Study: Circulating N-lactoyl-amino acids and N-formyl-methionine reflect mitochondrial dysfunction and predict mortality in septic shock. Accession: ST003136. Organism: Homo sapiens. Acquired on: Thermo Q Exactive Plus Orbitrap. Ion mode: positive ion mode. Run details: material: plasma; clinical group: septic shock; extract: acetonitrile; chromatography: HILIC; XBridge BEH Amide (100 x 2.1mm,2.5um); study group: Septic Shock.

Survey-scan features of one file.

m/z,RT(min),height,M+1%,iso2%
99.055,1.96,1.2e5,-,-
227.175,1.96,9.1e4,-,-
562.327,1.96,7.7e4,-,-
582.295,1.96,7.1e4,-,-
903.819,1.96,5.4e4,-,-
143.082,1.96,5.3e4,-,-
125.107,1.98,6.4e5,-,-
566.321,1.98,2.8e5,28,-
212.149,1.98,7.0e4,-,-
197.001,1.98,6.3e4,-,-
652.004,1.98,6.0e4,-,-
184.170,1.98,6.0e4,-,-
317.056,1.98,4.6e4,-,-
195.123,1.99,9.7e5,10,-
239.149,1.99,9.1e5,11,-
256.175,1.99,3.7e5,-,-
560.311,1.99,1.2e5,-,-
174.112,1.99,9.3e4,-,-
98.060,1.99,9.2e4,-,-
142.086,1.99,7.8e4,-,-
582.424,1.99,7.1e4,-,-
217.106,1.99,6.5e4,-,-
432.280,2.01,7.7e5,20,-
476.306,2.01,3.3e5,23,-
327.201,2.01,1.9e5,-,-
302.215,2.01,1.8e5,-,-
639.138,2.01,1.3e5,35,-
585.266,2.01,1.2e5,-,-
89.060,2.01,1.1e5,-,-
133.086,2.01,9.2e4,-,-
371.227,2.01,7.2e4,-,-
171.113,2.01,7.2e4,-,-
415.113,2.01,6.5e4,-,-
266.173,2.01,6.3e4,-,-
116.107,2.01,6.3e4,-,-
167.107,2.01,5.5e4,-,-
376.130,2.01,5.4e4,-,-
717.589,2.01,4.3e4,-,-
125.107,2.03,9.6e5,-,-
151.096,2.03,8.0e5,7,-
258.066,2.03,4.5e5,-,-
186.126,2.03,3.3e5,-,-
589.302,2.03,2.9e5,-,-
185.122,2.03,2.6e5,-,-
185.137,2.03,2.2e5,-,-
223.084,2.03,2.1e5,-,-
180.102,2.03,2.0e5,-,-
875.788,2.03,1.9e5,60,-
165.066,2.03,1.8e5,-,-
185.117,2.03,1.5e5,-,-
187.132,2.03,1.0e5,-,-
915.809,2.03,6.4e4,-,-
367.267,2.03,5.9e4,-,-
303.112,2.03,4.5e4,-,-
305.157,2.03,4.4e4,-,-
129.052,2.05,5.1e4,-,-
178.035,2.05,4.6e4,-,-
96.044,2.05,4.3e4,-,-
173.071,2.07,1.4e5,-,-
173.078,2.07,1.3e5,-,-
147.055,2.07,8.8e4,-,-
79.021,2.07,6.1e4,-,-
207.110,2.09,9.6e5,11,-
143.118,2.09,5.0e5,-,-
212.118,2.09,4.5e5,17,-
168.123,2.09,2.3e5,-,-
303.170,2.09,2.2e5,21,-
98.060,2.09,1.4e5,-,-
902.814,2.09,1.2e5,-,-
148.039,2.09,7.7e4,-,-
564.359,2.09,6.8e4,-,-
615.244,2.09,5.9e4,-,-
124.897,2.09,4.8e4,-,-
127.050,2.09,4.6e4,-,-
301.155,2.09,4.2e4,-,-
261.065,2.11,1.0e6,10,-
244.191,2.11,5.9e5,13,-
226.180,2.11,5.4e5,14,-
430.064,2.11,4.3e5,-,-
780.455,2.11,1.9e5,32,-
352.165,2.11,1.8e5,23,-
511.359,2.11,1.6e5,-,-
506.793,2.11,1.4e5,-,-
258.218,2.11,1.2e5,-,-
277.143,2.11,1.1e5,-,-
230.186,2.11,1.1e5,-,-
571.358,2.11,7.8e4,-,-
619.481,2.11,6.8e4,-,-
806.470,2.11,6.0e4,-,-
510.789,2.11,5.9e4,-,-
167.118,2.11,5.7e4,-,-
877.803,2.11,5.7e4,-,-
113.071,2.11,5.6e4,-,-
126.895,2.11,5.2e4,-,-
170.081,2.11,5.2e4,-,-
95.049,2.11,4.7e4,-,-
488.153,2.11,4.5e4,-,-
377.157,2.13,7.9e5,26,-
676.005,2.13,6.5e5,-,-
384.079,2.13,5.0e5,19,10
480.344,2.13,4.1e5,-,-
508.791,2.13,1.7e5,-,-
400.233,2.13,1.7e5,-,-
173.128,2.13,1.1e5,-,-
376.142,2.13,1.1e5,-,-
244.052,2.13,9.5e4,-,-
302.244,2.13,8.6e4,-,-
504.795,2.13,7.9e4,-,-
522.223,2.13,7.2e4,-,-
605.743,2.13,7.1e4,-,-
603.534,2.13,6.7e4,-,-
409.840,2.13,6.1e4,-,-
327.008,2.13,5.6e4,-,-
808.485,2.13,5.5e4,-,-
314.886,2.13,5.0e4,-,-
206.067,2.13,4.7e4,-,-
194.066,2.15,3.7e5,-,-
130.159,2.15,3.6e5,-,-
310.890,2.15,2.0e5,-,-
312.888,2.15,1.7e5,-,-
200.128,2.15,1.1e5,-,-
195.113,2.15,1.0e5,-,-
438.298,2.15,7.6e4,-,-
199.108,2.15,7.0e4,-,-
337.164,2.15,6.4e4,-,-
603.746,2.15,4.7e4,-,-
486.197,2.15,4.6e4,-,-
128.107,2.15,4.5e4,-,-
393.131,2.17,5.6e5,15,-
496.310,2.17,3.5e5,-,-
410.326,2.17,2.1e5,32,-
75.055,2.17,1.7e5,-,-
116.984,2.17,1.6e5,-,-
114.987,2.17,1.6e5,-,-
357.278,2.17,1.4e5,-,-
574.317,2.17,1.3e5,-,-
496.291,2.17,1.2e5,-,-
179.143,2.17,1.1e5,-,-
308.892,2.17,6.5e4,-,-
230.084,2.17,5.3e4,-,-
193.122,2.17,5.2e4,-,-
153.055,2.17,4.3e4,-,-
508.376,2.19,7.4e5,-,-
86.060,2.19,4.4e5,-,-
661.989,2.19,2.3e5,-,-
677.008,2.19,2.0e5,17,-
220.060,2.19,1.8e5,-,-
194.104,2.19,1.6e5,-,-
155.070,2.19,1.4e5,-,-
167.074,2.19,1.3e5,-,-
572.370,2.19,1.1e5,-,-
87.044,2.19,1.0e5,-,-
333.144,2.19,9.3e4,-,-
431.068,2.19,9.2e4,-,-
124.083,2.19,8.9e4,-,-
551.389,2.19,7.5e4,-,-
549.374,2.19,6.4e4,-,-
194.092,2.19,6.3e4,-,-
479.333,2.19,6.2e4,-,-
880.589,2.19,5.4e4,-,-
110.060,2.19,4.4e4,-,-
164.074,2.21,5.1e5,-,-
153.072,2.21,2.0e5,-,-
153.071,2.21,1.5e5,-,-
527.379,2.21,9.1e4,-,-
178.086,2.21,8.6e4,-,-
599.249,2.21,5.5e4,-,-
524.412,2.21,5.3e4,-,-
153.129,2.21,4.2e4,-,-
496.714,2.21,4.1e4,-,-
169.097,2.23,5.7e5,10,-
307.201,2.23,3.2e5,21,-
496.399,2.23,8.1e4,-,-
176.058,2.23,7.1e4,-,-
416.228,2.23,5.8e4,-,-
600.281,2.23,4.9e4,-,-
136.039,2.25,9.9e5,14,-
130.159,2.25,5.4e5,11,-
658.286,2.25,3.8e5,34,-
547.358,2.25,2.9e5,-,-
478.331,2.25,1.2e5,-,-
508.340,2.25,1.2e5,-,-
339.236,2.25,9.6e4,-,-
450.051,2.25,8.2e4,-,-
478.197,2.25,7.3e4,-,-
442.352,2.25,6.3e4,-,-
464.313,2.25,6.3e4,-,-
211.108,2.25,5.3e4,-,-
230.175,2.25,5.2e4,-,-
542.322,2.27,8.2e5,-,-
510.355,2.27,5.8e5,-,-
328.248,2.27,3.5e5,24,-
149.096,2.27,2.3e5,-,-
104.107,2.27,2.1e5,-,-
992.675,2.27,1.2e5,-,-
522.396,2.27,8.4e4,-,-
504.345,2.27,7.2e4,-,-
528.308,2.27,7.1e4,-,-
662.992,2.27,7.0e4,-,-
370.186,2.27,6.9e4,-,-
387.293,2.27,6.5e4,-,-
533.173,2.27,6.3e4,-,-
894.470,2.27,5.8e4,-,-
177.066,2.29,7.1e5,11,-
153.059,2.29,2.0e5,-,-
318.161,2.29,1.7e5,-,-
344.140,2.29,1.4e5,26,-
462.202,2.29,1.4e5,-,-
360.135,2.29,9.8e4,-,-
212.164,2.29,8.8e4,-,-
403.177,2.29,8.3e4,-,-
250.126,2.29,6.1e4,-,-
317.138,2.29,6.0e4,-,-
181.579,2.29,6.0e4,-,-
580.408,2.29,5.1e4,-,-
509.379,2.31,2.3e5,-,-
124.076,2.31,1.5e5,-,-
127.087,2.31,1.4e5,-,-
496.389,2.31,1.4e5,-,-
90.536,2.31,1.2e5,-,-
362.384,2.31,6.8e4,-,-
154.050,2.33,9.0e5,6,-
130.086,2.33,5.1e5,-,-
362.175,2.33,3.7e5,-,-
259.111,2.33,1.3e5,-,-
598.266,2.33,4.8e4,-,-
141.102,2.33,4.7e4,-,-
723.294,2.35,5.2e5,35,9
991.671,2.35,1.7e5,-,-
558.295,2.35,1.1e5,-,-
108.044,2.35,1.1e5,-,-
361.922,2.35,6.7e4,-,-
486.122,2.35,5.5e4,-,-
206.067,2.35,4.6e4,-,-
384.133,2.37,6.1e5,24,-
362.133,2.37,5.1e5,-,-
526.292,2.37,4.0e5,35,-
554.393,2.37,3.6e5,30,-
460.342,2.37,1.9e5,25,-
305.186,2.37,1.8e5,-,-
362.121,2.37,1.7e5,-,-
362.114,2.37,1.0e5,-,-
562.266,2.37,9.8e4,-,-
365.255,2.37,8.1e4,-,-
123.092,2.37,8.0e4,-,-
414.321,2.37,7.7e4,-,-
578.391,2.37,7.4e4,-,-
219.138,2.37,6.9e4,-,-
543.379,2.37,6.5e4,-,-
368.134,2.37,6.4e4,-,-
294.170,2.37,5.5e4,-,-
548.275,2.37,5.0e4,-,-
768.588,2.37,4.3e4,-,-
795.608,2.37,4.2e4,-,-
317.251,2.39,7.7e5,11,-
175.048,2.39,6.7e5,8,-
478.293,2.39,6.5e5,25,-
482.360,2.39,5.0e5,28,-
353.159,2.39,4.9e5,18,-
160.097,2.39,4.9e5,-,-
534.295,2.39,4.7e5,-,-
338.232,2.39,3.6e5,-,-
259.176,2.39,2.8e5,-,-
386.180,2.39,2.7e5,25,-
241.093,2.39,2.4e5,-,-
335.148,2.39,2.1e5,28,52
336.120,2.39,1.6e5,-,-
151.061,2.39,1.4e5,-,-
107.049,2.39,1.4e5,-,-
412.305,2.39,1.3e5,-,-
119.086,2.39,8.7e4,-,-
363.178,2.39,8.5e4,-,-
540.365,2.39,8.2e4,37,-
85.028,2.39,8.1e4,-,-
176.071,2.39,6.0e4,-,-
131.090,2.39,5.2e4,-,-
142.086,2.39,5.2e4,-,-
89.071,2.39,4.4e4,-,-
888.483,2.39,4.3e4,-,-
488.153,2.39,4.2e4,-,-
502.292,2.41,8.9e5,29,-
482.324,2.41,7.4e5,28,-
371.170,2.41,7.2e5,20,-
480.308,2.41,6.2e5,28,-
468.308,2.41,5.3e5,25,-
454.292,2.41,4.5e5,25,-
448.305,2.41,3.4e5,30,-
177.112,2.41,3.0e5,-,-
195.138,2.41,2.7e5,12,-
399.139,2.41,1.7e5,22,-
384.274,2.41,1.6e5,-,-
194.081,2.41,1.6e5,-,-
274.183,2.41,1.5e5,-,-
524.274,2.41,1.2e5,-,-
223.105,2.41,1.2e5,-,-
168.113,2.41,8.3e4,-,-
279.170,2.41,7.5e4,-,-
235.173,2.41,6.4e4,-,-
218.150,2.41,6.1e4,-,-
191.022,2.41,4.4e4,-,-
254.150,2.41,4.1e4,-,-
416.316,2.43,1.0e6,-,-
550.108,2.43,8.6e5,28,5
409.126,2.43,3.3e5,23,-
386.290,2.43,2.6e5,-,-
129.066,2.43,1.9e5,-,-
135.080,2.43,1.6e5,-,-
201.073,2.43,1.4e5,-,-
104.992,2.43,1.4e5,-,-
134.081,2.43,1.1e5,-,-
157.097,2.43,1.1e5,-,-
504.307,2.43,1.1e5,-,-
103.039,2.43,1.0e5,-,-
148.097,2.43,1.0e5,-,-
516.305,2.43,9.9e4,-,-
162.055,2.43,9.0e4,-,-
251.077,2.43,8.3e4,-,-
112.051,2.43,7.8e4,-,-
95.024,2.43,7.5e4,-,-
137.046,2.43,7.4e4,-,-
111.044,2.43,6.7e4,-,-
106.086,2.43,6.3e4,-,-
175.112,2.43,6.3e4,-,-
94.065,2.43,5.7e4,-,-
317.149,2.43,5.7e4,-,-
124.897,2.43,5.5e4,-,-
412.284,2.43,5.2e4,-,-
363.239,2.43,5.2e4,-,-
490.291,2.43,5.0e4,-,-
197.001,2.43,4.2e4,-,-
199.094,2.45,1.4e5,-,-
500.275,2.45,1.0e5,-,-
476.276,2.45,8.8e4,-,-
228.069,2.45,7.6e4,-,-
284.139,2.45,6.0e4,-,-
317.056,2.45,5.8e4,-,-
418.322,2.45,5.5e4,-,-
552.145,2.45,5.0e4,-,-
145.097,2.47,3.7e5,8,-
109.032,2.47,1.4e5,-,-
128.071,2.47,9.9e4,-,-
115.087,2.47,4.5e4,-,-
167.079,2.49,7.4e5,9,-
400.107,2.49,2.7e5,16,-
129.102,2.49,7.7e4,-,-
506.241,2.49,4.9e4,-,-
360.101,2.49,4.4e4,-,-
314.252,2.49,4.3e4,-,-
96.044,2.53,2.3e5,-,-
86.096,2.53,1.7e5,-,-
476.348,2.53,6.5e4,34,-
203.150,2.53,4.7e4,-,-
155.154,2.53,4.7e4,-,-
167.079,2.55,9.5e5,7,-
172.040,2.55,7.3e5,-,-
150.058,2.55,2.9e5,-,-
302.233,2.55,2.0e5,18,-
183.053,2.55,6.0e4,-,-
327.168,2.55,4.4e4,-,-
611.107,2.57,2.3e5,32,-
336.216,2.57,1.0e5,-,-
102.066,2.61,5.5e5,4,-
536.093,2.61,3.2e5,28,-
511.202,2.61,1.8e5,22,-
188.014,2.61,1.6e5,-,-
140.082,2.61,8.6e4,-,-
111.020,2.61,5.1e4,-,-
122.069,2.61,5.1e4,-,-
527.239,2.61,4.6e4,-,-
90.037,2.63,9.4e4,-,-
391.136,2.63,5.8e4,-,-
495.222,2.63,4.9e4,38,-
289.141,2.63,4.1e4,-,-
86.060,2.65,9.7e5,4,-
113.071,2.65,1.0e5,-,-
132.048,2.65,6.0e4,-,-
330.227,2.65,5.1e4,-,-
382.258,2.65,4.4e4,-,-
152.054,2.65,4.3e4,-,-
150.058,2.67,8.8e5,-,-
74.096,2.67,3.9e5,-,-
451.325,2.67,2.5e5,-,-
211.119,2.67,1.3e5,-,-
208.111,2.67,8.0e4,-,-
415.303,2.67,7.4e4,-,-
291.252,2.67,7.2e4,-,-
470.288,2.67,7.1e4,-,-
180.088,2.67,6.7e4,-,-
524.073,2.70,6.8e4,29,-
116.071,2.72,5.4e5,5,-
167.093,2.72,4.3e5,9,-
267.078,2.72,9.6e4,-,-
128.082,2.76,1.1e6,5,-
142.061,2.76,3.5e5,6,-
85.028,2.78,1.3e5,-,-
245.096,2.78,9.2e4,-,-
467.348,2.78,8.9e4,29,-
807.278,2.78,6.8e4,-,-
230.140,2.78,6.6e4,-,-
240.159,2.78,6.2e4,-,-
